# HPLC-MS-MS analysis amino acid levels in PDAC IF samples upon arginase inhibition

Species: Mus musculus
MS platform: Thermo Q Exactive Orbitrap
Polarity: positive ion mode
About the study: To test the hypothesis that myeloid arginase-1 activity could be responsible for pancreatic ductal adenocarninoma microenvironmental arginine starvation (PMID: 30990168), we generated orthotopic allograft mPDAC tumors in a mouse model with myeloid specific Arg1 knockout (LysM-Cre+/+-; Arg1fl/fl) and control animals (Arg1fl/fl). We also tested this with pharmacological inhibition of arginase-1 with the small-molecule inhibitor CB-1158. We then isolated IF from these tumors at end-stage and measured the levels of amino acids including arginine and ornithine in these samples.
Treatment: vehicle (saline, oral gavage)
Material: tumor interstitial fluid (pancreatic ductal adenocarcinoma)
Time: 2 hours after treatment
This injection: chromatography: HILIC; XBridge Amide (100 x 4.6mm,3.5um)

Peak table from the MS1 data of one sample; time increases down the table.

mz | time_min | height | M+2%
206.0478 | 8.18 | 4.3e5 | -
279.0381 | 8.18 | 3.0e5 | -
198.0969 | 8.18 | 2.5e5 | -
224.1251 | 8.18 | 2.3e5 | -
215.1386 | 8.18 | 2.0e5 | -
259.0921 | 8.18 | 1.8e5 | -
262.0809 | 8.18 | 1.6e5 | -
196.0965 | 8.18 | 1.6e5 | -
288.1482 | 8.18 | 1.4e5 | -
246.1070 | 8.18 | 1.3e5 | -
293.0626 | 8.18 | 1.2e5 | -
318.1903 | 8.18 | 1.2e5 | -
127.0322 | 8.18 | 1.2e5 | -
320.0644 | 8.18 | 1.1e5 | -
231.0929 | 8.18 | 9.9e4 | -
459.1830 | 8.18 | 8.8e4 | -
263.0610 | 8.18 | 7.2e4 | -
359.1234 | 8.18 | 6.1e4 | -
244.9468 | 8.18 | 6.0e4 | -
244.0786 | 8.18 | 5.3e4 | -
109.0810 | 8.18 | 4.2e4 | -
353.9871 | 8.18 | 4.0e4 | -
130.1418 | 8.18 | 3.6e4 | -
194.1172 | 8.21 | 6.7e5 | -
120.1017 | 8.21 | 5.6e5 | -
219.0261 | 8.21 | 3.7e5 | -
252.1437 | 8.21 | 1.9e5 | -
112.1120 | 8.21 | 1.0e5 | -
150.0769 | 8.21 | 9.7e4 | -
257.1238 | 8.21 | 8.7e4 | -
277.0888 | 8.21 | 8.3e4 | -
245.1063 | 8.21 | 7.3e4 | -
212.9991 | 8.21 | 7.3e4 | -
207.0984 | 8.21 | 6.9e4 | -
248.9758 | 8.21 | 6.4e4 | -
290.0330 | 8.21 | 5.5e4 | -
316.1748 | 8.21 | 5.2e4 | -
358.2692 | 8.21 | 4.8e4 | -
178.0403 | 8.21 | 4.8e4 | -
111.0551 | 8.21 | 4.4e4 | -
278.0799 | 8.21 | 4.2e4 | -
174.1122 | 8.21 | 4.2e4 | -
174.0872 | 8.21 | 4.2e4 | -
418.9824 | 8.21 | 3.7e4 | -
304.0606 | 8.21 | 3.4e4 | -
112.0503 | 8.21 | 3.0e4 | -
280.9231 | 8.21 | 3.0e4 | -
227.0788 | 8.23 | 6.4e5 | 10
211.1049 | 8.23 | 5.0e5 | -
453.1664 | 8.23 | 4.4e5 | -
180.0862 | 8.23 | 2.9e5 | -
473.2635 | 8.23 | 2.4e5 | -
262.2008 | 8.23 | 1.5e5 | -
228.9731 | 8.23 | 1.5e5 | -
227.1134 | 8.23 | 1.2e5 | -
264.9496 | 8.23 | 1.2e5 | -
437.1921 | 8.23 | 1.2e5 | -
375.0972 | 8.23 | 1.1e5 | -
302.9051 | 8.23 | 9.7e4 | -
227.1384 | 8.23 | 9.3e4 | -
286.9313 | 8.23 | 7.2e4 | -
402.0968 | 8.23 | 5.3e4 | -
247.1396 | 8.23 | 5.0e4 | -
204.2200 | 8.23 | 4.8e4 | -
185.0917 | 8.23 | 4.2e4 | -
203.1022 | 8.23 | 4.1e4 | -
310.1753 | 8.23 | 4.0e4 | -
229.1413 | 8.23 | 3.9e4 | -
165.0868 | 8.23 | 3.8e4 | -
459.1000 | 8.23 | 3.7e4 | -
170.1173 | 8.23 | 3.7e4 | -
288.9285 | 8.23 | 3.1e4 | -
285.0550 | 8.23 | 3.1e4 | -
348.2734 | 8.23 | 2.9e4 | -
160.0965 | 8.26 | 6.6e5 | -
131.1176 | 8.26 | 6.1e5 | -
203.1387 | 8.26 | 6.0e5 | -
129.1384 | 8.26 | 5.4e5 | -
211.2728 | 8.26 | 3.6e5 | -
167.0892 | 8.26 | 3.1e5 | -
106.0860 | 8.26 | 2.8e5 | -
143.0813 | 8.26 | 2.2e5 | -
246.2058 | 8.26 | 1.9e5 | -
184.0899 | 8.26 | 1.5e5 | -
223.2727 | 8.26 | 1.3e5 | -
198.0523 | 8.26 | 1.1e5 | -
104.1198 | 8.26 | 9.0e4 | -
190.1182 | 8.26 | 7.4e4 | -
261.1303 | 8.26 | 5.9e4 | -
147.1619 | 8.26 | 5.9e4 | -
104.1150 | 8.26 | 5.7e4 | -
132.1068 | 8.26 | 5.3e4 | -
219.1224 | 8.26 | 4.8e4 | -
157.0604 | 8.26 | 4.8e4 | -
256.9817 | 8.26 | 4.6e4 | -
186.0577 | 8.26 | 4.4e4 | -
244.1902 | 8.26 | 4.3e4 | -
145.0493 | 8.26 | 4.3e4 | -
169.0968 | 8.26 | 4.2e4 | -
141.1382 | 8.26 | 4.1e4 | -
